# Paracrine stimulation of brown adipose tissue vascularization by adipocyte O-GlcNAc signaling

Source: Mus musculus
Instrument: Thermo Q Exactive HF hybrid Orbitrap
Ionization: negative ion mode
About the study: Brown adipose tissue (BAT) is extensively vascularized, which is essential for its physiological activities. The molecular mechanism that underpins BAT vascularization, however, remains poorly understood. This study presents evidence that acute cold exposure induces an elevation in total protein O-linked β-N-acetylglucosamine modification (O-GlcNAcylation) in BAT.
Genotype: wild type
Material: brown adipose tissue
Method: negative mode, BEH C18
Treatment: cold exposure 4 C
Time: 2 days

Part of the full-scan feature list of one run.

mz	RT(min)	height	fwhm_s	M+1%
100.934	6.70	9.7e4	11	-
226.145	6.70	1.7e4	3	-
158.979	6.73	1.2e5	11	-
225.124	6.73	1.7e4	3	-
291.146	6.73	1.4e4	3	-
101.024	6.74	7.0e4	320	7
416.895	6.74	1.4e4	120	-
257.176	6.75	4.2e4	3	-
616.293	6.75	1.8e4	4	38
166.051	6.75	1.8e4	4	-
299.186	6.75	1.6e4	3	-
121.030	6.76	1.5e5	14	-
165.019	6.77	2.9e5	13	-
266.052	6.77	1.9e4	3	-
254.176	6.77	1.7e4	4	-
167.144	6.80	1.4e4	3	-
275.150	6.83	1.4e4	3	-
121.030	6.84	1.6e5	11	-
255.160	6.84	5.8e4	3	13
187.134	6.85	2.9e4	4	-
145.051	6.85	2.5e4	26	-
324.218	6.85	1.7e4	5	-
119.947	6.86	1.5e5	26	-
102.957	6.86	1.1e5	14	-
386.230	6.86	3.0e4	3	-
369.239	6.86	2.5e4	3	-
236.067	6.88	1.4e4	3	-
239.165	6.89	1.9e4	4	-
237.149	6.90	1.3e4	6	-
300.902	6.91	1.5e4	155	-
299.132	6.91	2.3e4	3	-
325.202	6.92	6.7e4	3	16
158.979	6.93	1.2e5	7	-
421.187	6.94	2.4e5	4	21
411.158	6.94	3.6e4	4	21
378.918	6.94	2.3e4	177	-
438.177	6.94	1.9e4	4	-
223.028	6.94	1.8e4	4	-
425.229	6.94	1.5e4	4	-
297.171	6.94	1.4e4	4	-
